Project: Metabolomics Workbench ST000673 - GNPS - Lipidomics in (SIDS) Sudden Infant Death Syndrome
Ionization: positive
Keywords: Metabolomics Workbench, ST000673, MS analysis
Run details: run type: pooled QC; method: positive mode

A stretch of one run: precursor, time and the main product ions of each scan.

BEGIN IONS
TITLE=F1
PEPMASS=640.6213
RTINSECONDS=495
254.2525 4
265.2571 2
272.2575 2
297.2723 2
339.2832 3
340.2942 6
340.3519 2
341.2981 8
342.2997 2
368.3898 4
591.5725 2
604.6059 6
605.5385 49
622.5790 2
622.6149 28
623.3140 5
623.5731 2
640.6172 100
END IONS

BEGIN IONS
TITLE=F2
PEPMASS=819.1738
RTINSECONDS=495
184.0738 70
185.0756 6
640.6048 7
641.6135 5
652.5971 14
653.5906 6
653.6202 8
760.5685 9
761.5862 20
764.5784 25
765.5913 22
765.6222 5
766.5801 10
776.5945 22
777.5928 19
801.6891 95
802.6851 69
803.6868 9
813.6893 71
814.6672 33
814.6981 38
819.1689 100
END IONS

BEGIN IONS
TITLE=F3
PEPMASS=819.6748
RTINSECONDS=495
184.0734 13
185.0757 3
636.6225 2
640.5842 2
654.6024 2
760.6188 5
761.5848 16
764.5946 3
765.5978 3
766.5923 2
776.5715 2
777.5783 2
778.6063 2
801.6890 10
802.6878 9
803.6898 5
813.6772 4
814.6863 7
814.7205 2
815.6195 1
815.6937 10
819.6689 100
END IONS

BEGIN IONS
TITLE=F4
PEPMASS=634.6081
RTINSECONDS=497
250.2514 6
262.2527 35
280.2610 5
598.5898 10
616.5984 100
634.6103 25
END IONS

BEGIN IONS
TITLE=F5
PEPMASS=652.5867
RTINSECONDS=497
339.2882 9
353.3031 15
617.5443 100
634.6148 6
635.5550 5
652.5958 52
END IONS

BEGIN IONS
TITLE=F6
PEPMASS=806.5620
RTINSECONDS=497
143.1546 1
184.0730 11
533.4005 1
623.4921 3
665.5712 1
681.2968 1
695.2928 1
747.4839 4
748.6145 2
763.5474 1
764.5846 1
765.5927 1
771.6441 2
787.6448 1
787.6746 1
788.6011 1
788.6469 1
789.6191 1
801.7021 1
802.6837 1
803.6848 1
806.5645 100
END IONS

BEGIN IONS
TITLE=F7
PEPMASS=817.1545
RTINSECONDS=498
184.0725 100
185.0735 13
627.5835 8
640.5849 14
642.6071 8
750.5595 10
750.5881 9
751.5766 23
758.5712 24
758.5857 9
759.5689 22
764.5885 27
765.5897 11
807.6653 13
808.5674 8
809.5613 8
809.6299 23
809.6484 14
809.6656 37
810.6056 35
810.6413 83
817.1480 74
END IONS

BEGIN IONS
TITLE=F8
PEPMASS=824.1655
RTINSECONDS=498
184.0719 15
640.5963 64
641.6010 29
764.5924 100
765.5938 86
813.6921 3
824.1591 34
END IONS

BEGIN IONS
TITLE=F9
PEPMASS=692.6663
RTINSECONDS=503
59.0642 6
280.2665 2
289.1843 1
307.1896 3
369.3503 15
379.2850 1
395.3217 2
397.3370 1
454.4230 2
454.4393 1
577.5195 4
616.5941 2
630.6186 2
657.5547 6
657.5879 4
657.6342 2
674.6402 2
674.6637 4
675.5295 2
675.5504 2
675.5885 4
692.6611 100
END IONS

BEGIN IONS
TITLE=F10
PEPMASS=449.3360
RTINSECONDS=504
59.0631 63
350.3478 5
407.2197 2
419.3558 2
419.8062 3
428.8123 2
449.3384 100
END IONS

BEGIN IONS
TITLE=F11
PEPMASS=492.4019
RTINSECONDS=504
88.1135 3
101.1133 7
102.1292 100
149.0254 9
167.0332 4
251.0417 11
307.1071 23
363.1699 51
391.2745 7
419.2357 21
474.3538 4
475.1795 7
475.2963 54
475.3472 4
492.4053 49
END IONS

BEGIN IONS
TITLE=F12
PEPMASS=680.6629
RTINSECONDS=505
59.0636 11
369.3548 1
381.3001 15
383.3147 12
407.3170 2
409.3279 3
435.3472 3
437.3624 1
463.3784 7
491.4099 3
495.2650 2
519.4403 5
547.4726 4
551.3285 3
575.5049 3
603.5304 4
604.6025 3
607.3899 3
622.6043 2
663.4523 11
663.5551 1
680.6628 100
END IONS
